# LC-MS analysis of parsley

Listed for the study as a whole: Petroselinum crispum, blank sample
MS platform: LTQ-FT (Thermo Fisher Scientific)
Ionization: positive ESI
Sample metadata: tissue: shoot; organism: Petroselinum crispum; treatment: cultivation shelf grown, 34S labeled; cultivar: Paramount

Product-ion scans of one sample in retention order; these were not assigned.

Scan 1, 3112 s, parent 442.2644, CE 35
424.4522=100 | 310.0835=5 | 295.1367=88 | 292.9336=67 | 292.2586=12 | 277.0624=6 | 262.8571=31 | 262.1220=3 | 258.7465=45 | 257.9254=4 | 241.0435=5 | 162.9092=8 | 149.9993=4 | 145.0259=7 | 132.9738=7

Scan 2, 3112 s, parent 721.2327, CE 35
559.2752=10 | 433.1453=52 | 271.0568=100

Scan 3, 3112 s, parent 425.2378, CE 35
407.1002=100 | 406.4414=39 | 388.9725=47 | 388.3045=5 | 371.0067=5 | 321.1989=4 | 302.9318=21 | 285.2082=4 | 273.0472=4 | 260.8857=8 | 248.9281=17 | 242.9679=3 | 230.9362=27 | 127.0196=7

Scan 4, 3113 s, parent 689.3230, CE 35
681.0756=18 | 671.2749=100 | 661.1881=11 | 660.4824=21 | 657.2833=94 | 646.8184=9 | 645.2191=19 | 644.5131=17 | 625.4567=10 | 603.3459=12 | 564.2586=11 | 536.5387=16 | 531.2084=22 | 526.6624=9 | 525.4255=12 | 509.3285=16 | 500.5227=16 | 474.4388=15 | 468.9197=25 | 457.0645=18 | 443.2886=23 | 440.5104=9 | 399.0574=21 | 371.2922=10 | 350.2672=9 | 335.2715=9 | 253.0295=10 | 237.2405=30

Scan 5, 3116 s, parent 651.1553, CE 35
565.2503=5 | 519.1526=63 | 475.2594=3 | 433.0571=5 | 271.0677=100

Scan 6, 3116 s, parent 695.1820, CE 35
609.2510=7 | 563.1834=37 | 519.1136=4 | 477.1957=6 | 315.1746=100 | 299.1142=6

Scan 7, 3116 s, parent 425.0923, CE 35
407.0486=100 | 406.3514=34 | 389.0728=55 | 371.1574=5 | 321.0793=5 | 302.8989=23 | 284.9968=3 | 260.9021=4 | 248.9664=22 | 248.2663=4 | 242.8651=4 | 230.9203=25 | 127.0432=3

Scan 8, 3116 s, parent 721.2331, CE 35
560.2560=6 | 559.2267=13 | 434.2191=13 | 433.1141=47 | 272.1113=16 | 271.0980=100

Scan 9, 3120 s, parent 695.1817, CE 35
609.2259=7 | 563.1766=38 | 519.1174=3 | 477.1162=5 | 315.1269=100 | 299.1219=7

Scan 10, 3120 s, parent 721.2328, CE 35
559.2200=11 | 433.0875=45 | 271.0384=100

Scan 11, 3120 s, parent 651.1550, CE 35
565.1451=5 | 519.1683=64 | 433.1100=5 | 271.1696=100

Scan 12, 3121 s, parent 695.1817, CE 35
609.1251=9 | 564.1923=11 | 563.1561=40 | 519.1277=4 | 477.1662=5 | 316.1493=21 | 315.1242=100 | 299.0983=7

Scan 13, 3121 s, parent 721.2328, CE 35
560.3109=5 | 559.2048=14 | 434.1929=9 | 433.0966=52 | 272.0774=14 | 271.0721=100

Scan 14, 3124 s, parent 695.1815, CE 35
609.2026=9 | 563.2597=40 | 519.1367=3 | 477.2027=4 | 315.1462=100 | 299.2212=7

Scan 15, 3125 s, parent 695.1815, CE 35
609.1816=8 | 564.1691=13 | 563.1793=40 | 519.1996=3 | 477.1208=5 | 316.1202=17 | 315.1425=100 | 299.1399=7

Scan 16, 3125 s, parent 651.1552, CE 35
565.1777=5 | 519.1467=63 | 475.2302=4 | 433.1786=4 | 271.1900=100

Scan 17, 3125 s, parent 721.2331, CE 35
704.4012=5 | 560.3316=13 | 559.1100=13 | 557.3091=6 | 434.1853=39 | 433.1190=53 | 272.0715=42 | 271.0998=100

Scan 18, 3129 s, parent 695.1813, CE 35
609.1235=8 | 564.2944=10 | 563.1866=43 | 519.2034=4 | 477.1299=5 | 316.1529=20 | 315.1741=100 | 300.2168=3 | 299.1039=7

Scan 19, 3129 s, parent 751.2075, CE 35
732.9327=3 | 519.1296=100 | 503.1662=10 | 433.1703=4 | 313.2306=3 | 271.0713=91

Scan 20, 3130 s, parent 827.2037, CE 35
651.2873=4 | 579.2281=5 | 519.2550=100 | 433.2444=5 | 291.1483=5 | 271.0624=59

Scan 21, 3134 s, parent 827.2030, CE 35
651.1625=4 | 579.2230=5 | 519.1598=100 | 433.0961=8 | 291.1876=5 | 271.0619=62

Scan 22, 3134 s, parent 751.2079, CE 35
519.2352=100 | 503.3440=10 | 433.0878=8 | 271.1172=86 | 233.0647=6

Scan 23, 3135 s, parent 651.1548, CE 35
565.1026=6 | 520.1702=13 | 519.1447=62 | 475.2223=3 | 433.0882=4 | 272.0685=14 | 271.0637=100

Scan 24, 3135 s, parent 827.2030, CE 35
651.2402=3 | 579.2480=5 | 520.1953=6 | 519.1544=100 | 433.1232=6 | 291.0872=4 | 271.0900=52

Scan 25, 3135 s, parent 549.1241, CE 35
463.2072=4 | 301.1181=100

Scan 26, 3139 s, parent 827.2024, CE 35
741.0438=3 | 579.2500=5 | 519.1169=100 | 475.2155=4 | 433.1191=6 | 291.1540=4 | 271.0469=60

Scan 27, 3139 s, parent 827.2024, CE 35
651.2365=3 | 579.1926=5 | 520.2773=4 | 519.1395=100 | 433.1047=7 | 291.1334=5 | 271.0810=54

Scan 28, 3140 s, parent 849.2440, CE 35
831.2098=86 | 813.2504=9 | 787.3133=24 | 763.1214=4 | 583.3052=7 | 565.2246=11 | 519.1160=100 | 433.0503=6 | 271.1686=42

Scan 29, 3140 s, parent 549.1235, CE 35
463.1653=5 | 301.1118=100

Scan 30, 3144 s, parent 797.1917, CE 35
651.2700=4 | 549.2585=5 | 519.1585=100 | 433.1397=7 | 271.1052=59 | 261.0551=4

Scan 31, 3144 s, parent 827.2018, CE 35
651.2322=4 | 579.1879=5 | 520.2311=9 | 519.1553=100 | 433.1799=8 | 291.1457=5 | 271.0936=55

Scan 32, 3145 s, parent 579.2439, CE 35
561.2067=100 | 543.2632=11 | 495.2455=4 | 477.1640=13 | 459.1876=33 | 441.1199=55 | 357.1078=73 | 310.2101=8 | 252.1272=14

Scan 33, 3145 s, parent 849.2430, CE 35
831.3511=43 | 830.6683=12 | 817.4163=3 | 813.2443=4 | 787.2839=15 | 763.1021=3 | 583.1367=8 | 565.3159=8 | 519.1357=100 | 433.2557=10 | 271.1574=43

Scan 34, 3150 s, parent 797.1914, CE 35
651.2076=5 | 549.2556=6 | 519.1657=100 | 433.1277=7 | 271.1011=57

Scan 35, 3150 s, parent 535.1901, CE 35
517.1285=61 | 498.2358=4 | 491.2510=6 | 405.1345=100 | 326.2154=4 | 287.2595=9 | 263.2253=25

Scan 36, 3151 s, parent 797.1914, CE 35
651.1578=4 | 549.1874=7 | 520.2582=19 | 519.1629=100 | 433.1071=5 | 272.1147=6 | 271.1108=52 | 261.1653=3

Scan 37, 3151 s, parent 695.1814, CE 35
563.1826=50 | 447.1636=6 | 315.2010=100 | 299.1089=7

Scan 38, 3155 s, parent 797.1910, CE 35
651.2322=5 | 549.1611=4 | 519.1227=100 | 433.0917=6 | 271.0940=55

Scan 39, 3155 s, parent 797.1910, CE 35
651.1682=4 | 549.1816=6 | 520.2369=7 | 519.1710=100 | 475.1635=3 | 433.1066=6 | 271.1031=50 | 261.0821=3

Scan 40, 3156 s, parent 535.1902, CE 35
517.3248=50 | 507.4684=4 | 499.2540=3 | 491.3652=5 | 405.0845=100 | 326.1005=5 | 287.2354=7 | 263.1169=28

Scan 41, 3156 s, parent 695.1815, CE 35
676.3542=3 | 563.1437=53 | 447.2583=4 | 433.2081=4 | 315.1202=100 | 299.1902=8

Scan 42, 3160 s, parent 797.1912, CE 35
651.1933=4 | 549.1976=6 | 520.1629=13 | 519.1832=100 | 433.0933=6 | 272.1144=5 | 271.0742=52 | 261.1188=3

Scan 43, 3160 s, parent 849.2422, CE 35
831.1657=45 | 813.2818=6 | 787.3824=14 | 601.2076=4 | 583.2646=11 | 565.3755=6 | 519.1691=100 | 433.0764=6 | 271.0791=51

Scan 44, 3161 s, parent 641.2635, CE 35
623.3920=71 | 622.3410=27 | 617.9207=10 | 609.4160=18 | 605.1201=19 | 604.0392=14 | 599.9754=8 | 597.4948=25 | 581.3623=9 | 576.4964=9 | 574.7865=16 | 571.3560=10 | 532.9824=11 | 517.0942=21 | 511.2368=9 | 508.3798=20 | 507.3210=25 | 486.4534=12 | 465.2885=32 | 443.1013=9 | 417.2448=10 | 383.0620=8 | 365.1650=9 | 345.1935=23 | 339.0756=77 | 304.0226=8 | 302.9554=100 | 301.3560=14

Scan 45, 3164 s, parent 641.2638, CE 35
631.3873=20 | 624.2901=20 | 623.4813=100 | 622.4536=57 | 613.4699=13 | 612.6474=12 | 609.3311=39 | 597.9683=18 | 597.3547=42 | 587.4974=28 | 581.4469=13 | 552.0367=24 | 509.3033=15 | 508.3143=26 | 507.2845=17 | 506.2639=28 | 466.9790=16 | 465.4409=24 | 445.8780=15 | 429.0494=14 | 397.2198=19 | 345.1523=19 | 339.1401=56 | 304.2432=20 | 303.0771=74 | 302.1448=22 | 301.2322=15 | 288.0972=14

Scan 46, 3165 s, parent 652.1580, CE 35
565.0705=5 | 520.1409=14 | 519.1414=58 | 475.1596=3 | 433.0890=4 | 272.0782=13 | 271.0853=100

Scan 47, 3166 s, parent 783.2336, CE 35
774.2540=27 | 765.4501=62 | 764.4850=87 | 759.0452=14 | 750.7805=23 | 749.7906=28 | 746.9904=33 | 739.5176=35 | 721.9189=19 | 689.4471=15 | 654.2763=12 | 617.5323=16 | 611.4396=13 | 602.2103=20 | 579.8254=11 | 551.1570=100 | 550.1559=93 | 549.1384=62 | 534.9245=12 | 533.1291=12 | 477.3934=17 | 464.4609=17 | 423.1849=11 | 315.1844=11 | 303.3299=22 | 302.2258=69 | 301.1826=60 | 287.1980=15

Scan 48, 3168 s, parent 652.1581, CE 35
565.1812=6 | 520.1648=13 | 519.1580=63 | 475.2379=4 | 433.1136=4 | 272.0544=15 | 271.0785=100

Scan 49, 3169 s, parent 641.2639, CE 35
631.5219=18 | 623.2587=100 | 622.5119=48 | 610.9069=19 | 609.3475=64 | 605.3501=40 | 597.4919=37 | 595.1417=26 | 587.2701=21 | 583.6703=14 | 572.6501=18 | 549.1483=13 | 516.0811=18 | 507.8498=22 | 506.9354=17 | 469.7183=21 | 466.3909=13 | 465.3962=49 | 463.8149=14 | 443.1678=12 | 441.4229=24 | 369.0715=12 | 345.2101=36 | 339.1942=72 | 303.1317=22 | 302.2534=27 | 283.2752=13 | 195.0211=20

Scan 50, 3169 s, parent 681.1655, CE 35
595.1257=6 | 549.1481=53 | 505.2346=5 | 463.1541=7 | 419.2008=4 | 301.1321=100 | 286.1906=11

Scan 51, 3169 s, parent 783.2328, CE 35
765.2581=38 | 764.2709=42 | 751.4588=21 | 750.3571=14 | 747.2548=28 | 739.3667=29 | 738.5140=26 | 733.2707=14 | 717.5034=18 | 715.5988=11 | 711.8474=15 | 697.5496=25 | 659.3755=16 | 656.6987=12 | 637.5515=13 | 607.7120=12 | 602.5212=19 | 558.1550=12 | 551.3444=100 | 550.3151=37 | 549.4285=34 | 535.3281=20 | 533.1227=15 | 515.3225=14 | 499.1221=12 | 303.0714=26 | 302.1038=14 | 300.9738=17
